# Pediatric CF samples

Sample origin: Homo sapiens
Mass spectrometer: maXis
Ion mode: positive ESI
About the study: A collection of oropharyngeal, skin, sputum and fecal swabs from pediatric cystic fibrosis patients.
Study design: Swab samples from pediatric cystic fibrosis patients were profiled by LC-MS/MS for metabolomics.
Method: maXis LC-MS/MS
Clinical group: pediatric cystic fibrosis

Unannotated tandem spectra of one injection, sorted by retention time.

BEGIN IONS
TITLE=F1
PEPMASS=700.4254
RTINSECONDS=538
117.0880 257
233.1720 191
259.0580 125
305.0637 151
321.0582 306
323.0731 233
349.0550 742
351.0711 999
367.0641 496
369.0809 588
389.2481 319
423.1218 179
425.1443 290
447.2908 321
563.3734 138
621.4230 171
680.4601 146
698.4670 127
END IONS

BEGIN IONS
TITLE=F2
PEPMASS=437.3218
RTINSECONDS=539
95.0812 81
109.1001 77
147.0739 69
149.0919 69
149.1307 58
164.0985 58
173.0897 59
174.1245 71
175.1404 63
180.9900 58
191.1321 62
239.1564 67
302.2200 63
353.3131 67
354.3328 59
406.2845 68
420.2935 69
437.3227 999
END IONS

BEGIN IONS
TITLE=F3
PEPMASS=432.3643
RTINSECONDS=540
97.0595 73
109.0969 113
123.0734 62
123.1085 61
137.1252 62
141.1253 55
143.0769 133
157.0988 78
173.0947 111
181.0886 72
213.0820 59
239.2337 58
265.1938 54
299.2306 64
309.2787 999
310.2824 242
377.3055 54
414.3972 57
END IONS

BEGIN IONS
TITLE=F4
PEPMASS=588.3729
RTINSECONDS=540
165.0137 49
190.9935 127
191.9930 31
209.0051 476
210.0094 67
227.0129 39
236.9997 999
238.0023 116
255.0103 575
256.0127 81
311.0730 141
END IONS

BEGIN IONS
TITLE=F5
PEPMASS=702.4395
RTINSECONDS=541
133.0811 143
305.0634 108
321.0531 132
323.0726 180
349.0519 319
350.0563 116
351.0677 999
352.0708 151
367.0626 372
369.0786 513
423.1246 187
425.1420 163
479.1885 116
481.2100 155
699.4725 283
699.9769 118
700.4739 105
702.4393 163
END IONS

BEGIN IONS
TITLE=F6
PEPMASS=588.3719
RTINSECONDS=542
113.0570 41
165.0148 86
171.0254 35
181.0083 24
190.9943 206
192.0000 23
209.0045 628
210.0087 73
227.0171 55
237.0003 999
238.0024 92
239.0073 22
255.0112 599
256.0130 66
271.0067 27
311.0753 110
312.0788 29
END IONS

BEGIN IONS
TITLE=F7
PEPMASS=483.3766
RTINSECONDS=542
99.0728 30
105.0253 40
109.0957 31
123.0741 31
125.0937 77
135.1086 31
151.1098 43
161.1278 34
165.1238 30
186.1328 36
232.1734 33
249.1864 35
261.1055 33
405.3557 28
464.3305 35
481.2492 33
481.3550 318
483.3774 999
END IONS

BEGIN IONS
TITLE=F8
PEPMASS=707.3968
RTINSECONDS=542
133.0820 98
177.1111 61
235.0875 55
337.1025 52
352.0737 51
365.1334 363
366.1356 127
369.0804 44
371.0804 72
371.2310 39
377.3249 49
401.2876 44
577.2578 48
651.3293 63
687.4628 40
705.3782 736
705.4388 118
707.3945 999
END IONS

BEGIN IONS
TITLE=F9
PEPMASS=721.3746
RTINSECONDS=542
115.0753 57
133.0874 77
184.0703 999
185.0708 58
211.1287 56
233.1694 49
332.9597 63
337.1013 75
407.0447 45
463.1053 66
533.3088 64
619.3066 56
621.3239 78
665.3074 103
701.4950 59
719.4885 59
719.5634 46
721.3757 923
END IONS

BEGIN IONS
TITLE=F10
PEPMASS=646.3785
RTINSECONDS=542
223.0234 75
239.0159 50
249.0006 210
267.0110 999
268.0114 75
285.0205 178
313.0179 294
314.0150 60
323.0774 82
331.0270 99
341.0812 152
365.1319 239
369.0795 55
397.1451 58
643.3860 594
643.4741 127
644.3926 251
644.4730 58
END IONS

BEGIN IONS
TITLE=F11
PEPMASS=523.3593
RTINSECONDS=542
111.0822 75
121.0903 67
125.0994 70
127.1424 65
151.1486 62
163.1040 58
165.0652 155
171.0823 75
191.0629 60
203.1754 76
231.0604 86
267.1194 170
309.2763 711
310.2845 228
355.2866 71
521.3047 293
521.3457 183
523.3535 999
END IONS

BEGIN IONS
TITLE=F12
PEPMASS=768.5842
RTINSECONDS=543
111.1114 65
133.0837 182
146.9773 220
159.0946 65
177.1098 127
184.0696 999
199.1320 58
311.2931 71
449.1986 69
563.5390 159
564.5448 70
585.4800 77
585.5218 77
709.5178 340
710.5151 93
711.5109 203
766.5621 77
768.5845 337
END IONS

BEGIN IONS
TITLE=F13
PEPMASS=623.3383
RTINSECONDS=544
223.0155 66
291.0916 73
291.2056 76
293.0308 92
313.2318 165
325.1987 65
332.1642 59
337.1059 111
338.1067 101
357.2560 158
393.1964 98
507.2771 65
521.2718 110
567.2700 129
568.2895 90
621.3353 106
621.4095 999
623.3383 983
END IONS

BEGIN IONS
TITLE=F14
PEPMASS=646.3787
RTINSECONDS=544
133.0835 122
221.0075 77
249.0008 72
264.9922 113
267.0123 600
283.0079 142
285.0226 167
292.9893 88
311.0036 83
313.0215 280
323.0689 82
337.0953 87
365.1371 219
367.0639 99
643.3920 999
643.4746 140
644.3883 462
644.4849 138
END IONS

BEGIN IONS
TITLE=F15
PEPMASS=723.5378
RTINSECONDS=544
99.0811 60
117.0852 276
175.1269 240
184.0701 440
215.1459 46
233.1706 294
234.1762 102
283.1745 46
291.2212 78
302.2047 77
367.2620 51
407.2997 83
465.3445 71
553.4241 57
621.3305 89
720.5831 123
721.3761 999
721.5919 192
END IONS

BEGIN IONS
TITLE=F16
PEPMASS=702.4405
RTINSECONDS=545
249.0736 180
303.0528 229
305.0623 303
321.0600 753
323.0751 211
333.0555 228
337.1017 162
349.0522 605
351.0702 999
352.0736 175
367.0648 993
368.0651 273
369.0769 611
370.0773 165
423.1265 385
649.3153 155
699.4619 504
702.4384 279
END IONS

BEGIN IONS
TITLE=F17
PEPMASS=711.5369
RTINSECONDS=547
133.0790 82
231.1587 98
233.1697 133
291.2249 76
317.0058 84
323.2930 81
338.1073 98
357.2649 83
365.1258 110
366.1346 239
367.1310 83
707.3832 159
707.4747 81
708.3991 360
709.3982 290
709.4600 357
709.5236 223
711.5360 999
END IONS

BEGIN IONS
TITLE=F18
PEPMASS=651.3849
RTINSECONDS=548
207.0026 220
232.9807 149
250.9934 131
260.9777 72
263.0623 45
278.9875 999
279.9889 69
296.9974 245
307.0557 46
335.0493 213
337.1013 413
338.1044 67
353.0550 126
409.1246 117
465.1843 33
521.2452 33
649.3066 37
649.4369 35
END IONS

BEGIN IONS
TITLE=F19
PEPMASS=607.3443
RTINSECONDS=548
125.0181 104
153.0157 113
154.0172 115
209.0782 215
210.0793 119
253.0677 164
327.2235 106
355.1404 103
411.2036 172
441.1400 118
479.1901 95
497.1960 227
551.2845 247
553.2574 474
554.2583 89
605.3392 112
605.3830 95
607.3426 999
END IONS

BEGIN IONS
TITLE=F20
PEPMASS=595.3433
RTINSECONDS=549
167.0301 8
183.0273 10
193.0045 7
257.0279 24
258.0297 22
259.0328 18
409.1418 12
465.2068 48
466.2139 19
483.2183 23
484.2199 9
493.2798 16
521.2697 14
537.2697 8
539.2805 192
540.2833 47
593.3322 22
595.3427 999
END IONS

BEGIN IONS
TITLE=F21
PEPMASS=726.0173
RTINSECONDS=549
117.0865 596
157.1186 323
175.1293 999
186.1195 526
215.1420 399
233.1721 736
273.1787 211
291.2142 542
349.2545 321
367.2682 209
407.2977 237
447.2903 300
465.3395 200
505.3336 268
563.3775 237
621.4167 224
679.4533 266
723.4781 291
END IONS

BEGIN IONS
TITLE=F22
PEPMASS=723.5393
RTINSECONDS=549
115.0700 182
117.0867 617
157.1188 391
175.1288 999
184.0708 319
215.1397 251
233.1713 939
291.2127 426
349.2539 248
367.2639 210
389.2458 249
407.3002 184
447.2930 250
465.3408 189
505.3367 215
563.3783 228
621.4187 184
721.3771 219
END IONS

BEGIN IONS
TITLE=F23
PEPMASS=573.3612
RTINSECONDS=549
139.0352 50
149.0940 25
165.0151 125
167.0295 105
171.0245 270
178.9938 29
183.0257 149
184.0265 30
193.0082 61
197.0035 27
211.0197 231
227.0874 50
239.0186 155
243.0092 56
257.0268 999
258.0298 112
275.0383 50
571.4090 39
END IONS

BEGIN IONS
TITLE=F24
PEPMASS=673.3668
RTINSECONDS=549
117.0821 22
251.1265 28
279.1232 56
293.0234 29
353.1892 24
379.2022 17
407.2006 431
408.2040 86
409.2129 31
499.2456 16
543.2294 82
561.2449 17
599.2913 47
617.3043 91
618.3111 24
619.3127 22
671.4736 33
673.3657 999
END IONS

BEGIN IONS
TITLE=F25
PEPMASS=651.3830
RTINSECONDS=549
188.9925 110
207.0039 283
211.0886 44
232.9812 158
250.9915 90
263.0663 58
278.9865 999
279.9912 95
296.9985 298
335.0493 198
337.1019 490
338.1090 61
353.0631 195
363.1107 40
391.1147 57
409.1242 207
410.1241 40
521.2471 40
END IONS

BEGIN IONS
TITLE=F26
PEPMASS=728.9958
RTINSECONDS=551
117.0864 223
157.1172 118
175.1292 252
186.1199 421
215.1430 128
233.1721 283
244.1615 181
291.2152 190
389.2442 296
447.2931 190
505.3310 209
563.3734 190
621.4093 156
679.4619 172
726.0159 158
726.5074 166
727.4874 167
728.9946 999
END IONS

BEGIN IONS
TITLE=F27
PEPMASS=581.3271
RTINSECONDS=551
83.0443 85
141.0858 72
153.1244 69
185.1126 77
195.0231 66
199.1315 68
211.1398 66
223.0193 92
261.2200 79
406.1819 74
407.1962 138
479.2607 328
480.2603 75
482.2701 75
535.4026 68
578.3868 85
579.4308 97
581.3261 999
END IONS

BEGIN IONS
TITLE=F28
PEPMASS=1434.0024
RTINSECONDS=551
117.0908 94
175.1316 303
176.1336 71
231.1455 75
234.1816 114
291.2095 169
407.2987 170
425.3123 93
706.8653 69
773.3929 82
930.6896 72
1228.9319 81
1429.0469 200
1430.0691 300
1431.0691 366
1431.9933 72
1432.0333 114
1434.0004 999
END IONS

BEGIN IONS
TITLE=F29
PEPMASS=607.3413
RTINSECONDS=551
125.0169 56
125.0542 62
143.0641 62
153.0120 71
171.0215 79
206.0117 67
236.2023 57
241.1477 58
241.1970 66
289.0469 72
326.0947 56
493.1958 77
549.2753 110
551.2758 253
553.2918 96
605.3150 225
605.4139 169
607.3433 999
END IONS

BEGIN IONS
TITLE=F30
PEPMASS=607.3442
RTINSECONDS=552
97.0223 38
204.1750 37
225.0718 41
230.1538 43
243.1394 42
261.0488 45
271.0022 74
279.2232 38
289.0530 40
299.0689 60
549.2582 53
551.2802 156
552.2840 44
553.2645 60
604.3947 47
605.3244 180
605.4103 87
607.3432 999
END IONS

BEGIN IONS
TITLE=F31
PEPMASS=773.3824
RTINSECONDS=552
124.9977 22
184.0715 999
185.0746 87
315.0907 23
499.2440 25
508.3351 22
527.2340 24
643.2406 27
710.5377 23
717.3217 43
718.3192 29
769.4961 34
769.5979 35
770.5118 54
770.5880 38
771.4588 48
771.5869 36
773.3843 516
END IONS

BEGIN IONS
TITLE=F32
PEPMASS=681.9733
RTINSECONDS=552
88.0450 38
113.0913 42
117.0860 125
177.1067 47
203.1257 54
233.1723 60
271.0796 64
309.2756 88
337.1005 75
338.1052 67
351.0663 38
365.1318 260
366.1347 72
401.2206 81
509.3900 41
679.3994 999
679.9914 45
680.4020 547
END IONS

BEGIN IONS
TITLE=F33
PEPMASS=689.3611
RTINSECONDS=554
89.0532 72
165.1211 74
233.0263 98
233.0768 69
281.1144 68
291.1945 95
317.1744 66
333.0565 68
448.2235 92
479.2607 391
480.2653 273
497.2690 474
633.2940 146
685.4747 80
686.4803 79
687.4182 507
687.4982 333
689.3621 999
END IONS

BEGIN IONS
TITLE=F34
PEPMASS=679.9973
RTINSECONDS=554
157.1189 112
175.1312 113
197.0053 170
199.1276 123
203.1255 297
229.0298 146
233.1680 132
285.0933 146
337.1045 490
338.1068 121
365.1364 999
366.1357 177
401.2072 186
438.2101 130
509.4012 113
677.3777 251
677.4467 164
680.0010 110
END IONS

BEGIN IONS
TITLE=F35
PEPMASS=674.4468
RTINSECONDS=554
231.0647 137
251.1250 157
277.0688 597
295.0833 199
305.0650 842
306.0678 135
323.0723 999
333.1261 199
351.1421 297
379.1354 577
380.1450 146
397.1512 150
407.2026 577
435.1991 408
453.2105 196
509.2744 212
617.2981 173
671.4664 195
END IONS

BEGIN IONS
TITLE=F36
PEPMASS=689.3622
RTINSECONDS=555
197.0053 144
215.0138 144
227.1316 55
233.0303 46
309.1152 55
365.1709 45
395.1991 54
423.1921 62
441.2103 48
479.2607 610
480.2688 58
481.2576 53
497.2672 185
498.2694 63
633.3017 126
687.4263 215
687.4856 235
689.3629 999
END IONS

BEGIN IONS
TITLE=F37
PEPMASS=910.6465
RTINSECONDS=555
133.0815 145
139.0728 67
189.1091 131
215.1223 339
309.2766 999
310.2811 246
343.2667 68
353.3062 112
365.0550 71
441.3557 76
611.4423 76
612.3520 72
875.5818 101
892.6382 103
907.5201 86
907.5696 109
907.6425 70
910.6350 294
END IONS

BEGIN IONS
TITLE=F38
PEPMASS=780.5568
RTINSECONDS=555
125.0944 105
177.1094 126
184.0710 699
233.1705 116
271.2611 133
337.1071 182
389.3040 103
395.3652 109
467.2968 108
476.3381 115
545.3756 120
621.4139 104
721.4629 145
777.3947 122
777.4763 122
777.5484 125
778.5654 135
780.5468 999
END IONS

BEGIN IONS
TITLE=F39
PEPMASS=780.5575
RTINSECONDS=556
95.0791 100
146.9760 98
149.0527 119
184.0701 999
193.0776 70
211.1291 78
291.2007 91
479.3788 71
525.8518 85
597.4832 210
598.4862 143
641.5872 77
721.4817 248
723.4930 79
737.5027 75
777.3898 78
778.5770 70
780.5505 527
END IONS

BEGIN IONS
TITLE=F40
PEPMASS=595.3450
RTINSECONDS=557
115.0716 13
139.1055 24
149.0604 15
157.1201 22
199.1295 23
257.0249 28
258.0308 25
309.2766 97
310.2780 47
465.2131 27
466.2139 19
483.2182 17
539.2774 186
540.2820 48
541.2948 18
593.4019 13
593.4406 30
595.3439 999
END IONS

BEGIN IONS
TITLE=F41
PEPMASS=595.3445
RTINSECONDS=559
133.0806 59
161.0570 19
183.0370 19
194.0152 19
199.1286 102
257.0290 47
309.2760 81
310.2847 48
335.1749 17
465.2064 35
466.2159 31
483.2164 33
493.2728 19
539.2809 209
540.2814 49
541.2838 24
593.3876 33
595.3426 999
END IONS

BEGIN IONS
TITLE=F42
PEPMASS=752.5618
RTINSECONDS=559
117.0865 451
157.1195 219
175.1284 928
184.0680 324
185.0727 279
186.1176 285
215.1415 305
227.1254 294
233.1735 999
244.1626 269
262.1934 275
291.2137 505
331.2261 215
349.2523 239
361.2694 244
389.2518 364
563.3782 209
749.5341 278
END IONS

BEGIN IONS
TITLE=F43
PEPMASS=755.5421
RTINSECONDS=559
117.0865 619
157.1209 231
175.1283 933
184.0705 999
186.1188 542
233.1720 737
234.1753 291
291.2142 453
349.2523 282
389.2467 243
465.3384 342
505.3373 244
560.5017 556
679.4591 228
722.5566 255
746.5291 240
753.5408 522
755.5413 987
END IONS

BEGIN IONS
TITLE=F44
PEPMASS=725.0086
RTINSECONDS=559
115.0710 763
117.0852 574
133.0831 260
157.1182 339
173.1136 302
184.0702 999
185.1133 497
233.1715 253
289.2024 219
291.2108 333
329.1865 304
387.2401 345
557.4048 195
721.5692 184
722.5339 185
723.3926 717
723.4829 564
725.0073 358
END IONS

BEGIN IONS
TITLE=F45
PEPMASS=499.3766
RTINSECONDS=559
91.0492 40
99.0741 38
121.0706 58
133.0995 45
149.0567 45
152.1514 48
164.9209 40
191.0964 41
209.1167 39
239.1818 45
259.1974 50
399.1936 46
459.3194 114
463.3609 48
481.3673 42
482.3874 52
497.3643 197
499.3706 999
END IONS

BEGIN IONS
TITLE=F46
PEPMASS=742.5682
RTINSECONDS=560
89.0521 27
133.0825 66
175.1320 45
184.0702 999
233.1703 26
243.2103 40
260.2360 108
261.2342 28
291.2268 33
311.2921 301
312.2982 27
338.3007 25
537.5213 31
560.5015 42
603.5371 36
683.4960 41
739.5240 26
742.5703 42
END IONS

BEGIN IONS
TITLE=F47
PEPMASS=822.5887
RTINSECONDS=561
155.0798 100
163.0693 130
166.0904 106
175.1279 102
184.0694 999
215.1265 310
235.1145 120
265.1603 104
307.2008 103
309.2775 653
310.2863 98
429.7869 108
523.3752 107
819.4474 134
819.5621 103
820.4402 102
820.4951 120
820.5588 143
END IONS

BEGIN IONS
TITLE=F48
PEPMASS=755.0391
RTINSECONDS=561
117.0870 997
157.1209 290
175.1286 979
184.0710 446
186.1202 474
215.1431 312
233.1709 999
273.1868 251
291.2161 578
349.2564 263
389.2492 388
407.2967 262
447.2927 455
505.3335 412
563.3783 381
621.4172 293
752.5600 232
755.0391 316
END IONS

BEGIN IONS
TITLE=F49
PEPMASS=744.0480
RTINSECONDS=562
117.0863 62
133.0822 41
157.1190 31
175.1284 67
177.1069 32
184.0697 999
185.0708 43
233.1709 98
291.2173 36
311.2925 43
331.2094 29
349.2616 34
387.1700 31
447.2939 32
483.3493 32
505.3299 28
560.5043 26
605.5466 36
END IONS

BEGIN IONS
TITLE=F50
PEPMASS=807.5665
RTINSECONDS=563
89.0540 79
117.0879 62
133.0814 189
146.9787 80
177.1092 132
184.0702 999
283.2607 203
337.1074 78
361.2738 201
665.5887 68
747.4927 317
748.4871 108
749.5138 81
789.5599 82
804.5963 108
805.4969 100
805.5954 356
807.5690 595
END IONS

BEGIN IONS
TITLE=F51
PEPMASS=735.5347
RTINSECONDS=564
157.1162 196
173.1096 177
175.1284 390
184.0702 999
209.1163 150
215.1262 375
233.1706 264
309.2321 130
309.2753 464
310.2802 148
337.1012 272
349.2809 122
423.3237 132
435.2665 114
465.3517 136
733.4824 276
733.5327 171
735.5317 168
END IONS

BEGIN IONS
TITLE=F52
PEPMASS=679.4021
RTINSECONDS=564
133.0827 108
135.0835 94
151.0989 85
177.1158 96
189.1083 77
275.0497 85
293.2194 77
338.1002 126
365.1370 295
505.3315 94
506.3475 81
507.3542 95
537.5001 83
549.2770 104
623.3361 101
677.3878 309
677.4608 111
679.4023 999
END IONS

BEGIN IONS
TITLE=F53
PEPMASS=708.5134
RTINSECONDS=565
87.0393 56
117.0859 123
143.1021 61
163.1080 80
173.1125 65
175.1281 95
227.1566 75
233.1737 130
261.1622 90
277.1706 60
292.2147 76
365.1353 123
465.3816 58
705.3768 999
705.4509 326
705.5293 67
706.3809 576
706.4576 231
END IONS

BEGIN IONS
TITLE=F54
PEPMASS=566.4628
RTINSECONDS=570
89.0549 61
122.1065 63
143.0038 70
177.1053 55
187.1445 59
199.1243 56
216.1499 76
217.1076 73
262.2419 54
307.1867 50
311.2940 999
312.2920 308
314.2327 68
321.2098 62
403.2999 64
481.3430 53
563.4312 78
564.4295 57
END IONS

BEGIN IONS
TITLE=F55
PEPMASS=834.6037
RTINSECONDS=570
146.9798 86
177.1074 62
184.0691 999
185.1204 53
263.0263 54
310.2805 77
313.1906 54
361.2721 113
387.2801 63
651.5718 54
653.5917 75
776.5756 84
776.6062 90
777.5812 60
783.8533 60
832.4706 77
832.5928 96
834.5989 231
END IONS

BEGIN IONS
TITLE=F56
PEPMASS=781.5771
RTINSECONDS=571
117.0874 238
157.1197 79
175.1265 248
184.0703 999
186.1196 95
215.1403 71
216.1593 87
233.1736 284
291.2048 86
331.2242 75
361.2658 73
419.3280 68
465.3456 74
656.4830 71
778.4174 83
778.5490 75
779.4518 73
781.5657 230
END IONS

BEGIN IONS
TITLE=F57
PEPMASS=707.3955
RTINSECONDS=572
267.0121 25
295.0009 21
296.0070 30
313.0139 40
314.0248 21
315.0244 30
333.0371 27
365.1342 30
505.2709 24
521.1987 18
577.2601 45
578.2675 21
651.3334 128
652.3376 62
653.3460 19
705.3870 29
705.4783 20
707.3963 999
END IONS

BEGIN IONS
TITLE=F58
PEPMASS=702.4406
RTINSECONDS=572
177.0126 52
223.0201 172
234.9861 41
248.9994 166
267.0114 133
276.9963 57
295.0060 999
296.0089 132
311.0054 43
313.0161 774
314.0236 62
315.0202 38
333.0296 41
351.0647 44
369.0773 311
425.1414 188
426.1436 42
481.2027 36
END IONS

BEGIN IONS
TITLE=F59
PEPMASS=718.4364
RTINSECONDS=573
184.0700 999
236.9973 158
239.0889 129
255.0118 117
264.9950 163
295.1473 152
310.9998 155
311.0763 252
323.1484 289
329.0111 207
339.0690 168
367.1340 214
395.1325 128
423.2011 389
497.2758 110
525.2626 177
667.3275 103
715.4995 141
END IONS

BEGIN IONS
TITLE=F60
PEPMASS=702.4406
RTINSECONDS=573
177.0145 70
223.0192 221
248.9981 167
251.0120 63
257.0245 49
267.0083 175
295.0059 999
296.0107 131
297.0139 57
311.0025 136
313.0181 835
314.0203 103
351.0676 63
369.0760 286
370.0871 82
389.0974 52
425.1413 80
702.4442 48
END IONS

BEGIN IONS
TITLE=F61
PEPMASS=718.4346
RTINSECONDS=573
184.0701 999
237.0000 161
255.0123 190
264.9968 555
283.0042 289
293.0666 284
311.0005 405
311.0768 397
323.1432 228
329.0099 333
339.0668 241
349.1228 178
367.1403 633
395.1288 165
423.1971 776
497.2739 180
525.2625 455
531.3691 164
END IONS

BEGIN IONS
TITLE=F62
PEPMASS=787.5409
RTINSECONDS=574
117.0862 249
157.1221 183
175.1295 222
184.0692 999
185.0741 188
186.1211 315
215.1401 247
233.1730 205
244.1617 179
273.1873 207
447.3070 216
505.3345 319
621.4236 190
679.4614 154
784.5837 630
785.0651 162
785.5863 531
787.5367 522
END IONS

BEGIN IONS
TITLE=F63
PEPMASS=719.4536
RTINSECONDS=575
184.0709 820
211.0194 284
255.0099 265
264.9951 501
283.0060 344
311.0000 431
311.0732 291
321.0587 233
323.1461 275
333.0301 999
339.0666 386
367.1407 355
389.0986 396
413.1463 254
423.2067 253
445.1549 276
525.2653 389
667.3295 288
END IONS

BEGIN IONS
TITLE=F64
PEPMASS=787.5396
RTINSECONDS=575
117.0860 282
175.1317 238
184.0698 999
186.1199 286
215.1407 212
233.1703 324
244.1629 199
273.1867 204
291.2139 183
389.2476 182
447.2897 306
563.3742 285
621.4133 244
679.4584 172
737.5047 168
784.5771 408
785.5768 294
787.5396 608
END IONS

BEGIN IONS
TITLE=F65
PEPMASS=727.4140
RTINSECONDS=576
295.0061 41
313.0096 45
333.0320 27
334.0421 27
433.2497 28
461.2448 64
462.2594 29
533.3100 31
541.2098 32
597.2796 50
615.2948 35
671.3536 92
723.3783 36
724.3945 161
725.4137 156
725.4995 32
725.5517 45
727.4142 999
END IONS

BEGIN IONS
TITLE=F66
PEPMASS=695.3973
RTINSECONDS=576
124.0748 23
171.0962 25
211.0249 36
227.1215 72
302.0147 30
345.1334 33
400.2556 26
409.2766 29
447.2050 31
521.2646 55
593.3221 101
619.3222 26
621.3244 75
639.3218 35
640.3403 30
693.3730 97
693.4553 103
695.3941 999
END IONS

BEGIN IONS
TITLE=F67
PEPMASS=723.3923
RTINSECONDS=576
121.0583 64
184.0703 397
287.0322 54
305.0401 71
315.0311 67
333.0343 902
334.0388 110
389.0968 242
390.0947 80
417.1644 68
445.1610 165
501.2241 79
575.2971 116
667.3268 105
719.4841 53
721.4150 127
721.5165 55
723.3899 999
END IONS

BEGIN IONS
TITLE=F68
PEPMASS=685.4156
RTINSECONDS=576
221.0019 108
223.0228 295
225.0349 82
239.0159 88
249.0000 523
249.9965 109
251.0136 88
267.0113 416
277.0716 87
295.0074 999
297.0237 551
305.0587 110
313.0194 603
314.0176 107
315.0317 540
323.0711 186
369.0798 149
683.4761 112
END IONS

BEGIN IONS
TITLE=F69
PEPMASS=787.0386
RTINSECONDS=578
117.0871 222
157.1191 195
175.1287 223
184.0706 422
186.1198 398
215.1422 228
244.1630 241
273.1811 187
389.2515 262
447.2924 272
505.3316 256
563.3754 176
621.4167 190
679.4576 219
784.0643 174
784.5718 406
785.0622 174
787.0396 999
END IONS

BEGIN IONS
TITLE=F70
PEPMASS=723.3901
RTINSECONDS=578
117.0862 61
133.0793 27
157.1178 23
184.0705 262
333.0359 153
389.1020 49
445.1614 25
519.2350 24
563.3692 33
575.2944 27
611.2590 23
667.2435 27
667.3300 137
668.3290 46
669.3386 25
720.6041 23
721.4147 115
723.3943 999
END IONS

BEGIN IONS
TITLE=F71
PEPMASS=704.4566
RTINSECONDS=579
223.0208 64
225.0358 152
249.0020 114
251.0175 85
267.0127 100
269.0290 63
295.0061 258
297.0221 999
298.0263 140
313.0154 236
315.0318 951
316.0343 137
323.0738 96
333.0394 71
369.0788 74
371.0950 304
427.1572 179
651.3336 101
END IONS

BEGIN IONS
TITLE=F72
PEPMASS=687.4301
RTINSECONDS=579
207.0250 87
211.0218 50
225.0376 196
249.0023 95
251.0160 169
267.0114 101
269.0255 154
295.0064 121
297.0219 999
298.0238 128
301.0176 56
313.0158 50
315.0323 716
316.0319 55
323.0739 55
333.0406 68
371.0942 75
427.1566 51
END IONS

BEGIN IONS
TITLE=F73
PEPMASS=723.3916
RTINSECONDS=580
175.1320 15
184.0711 40
333.0367 29
389.1013 15
424.2041 15
519.2477 10
521.2725 9
555.2009 11
611.2654 47
612.2813 9
621.3245 8
667.3292 156
668.3358 53
669.3431 22
671.3502 8
721.4127 27
721.4962 8
723.3921 999
END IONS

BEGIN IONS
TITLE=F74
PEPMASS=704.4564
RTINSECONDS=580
223.0202 63
225.0377 158
249.0010 75
267.0131 113
295.0088 164
297.0218 999
298.0259 136
313.0173 191
315.0327 916
316.0344 137
323.0724 76
333.0394 84
369.0760 71
371.0951 216
372.0995 66
427.1606 149
483.2206 60
651.3335 89
END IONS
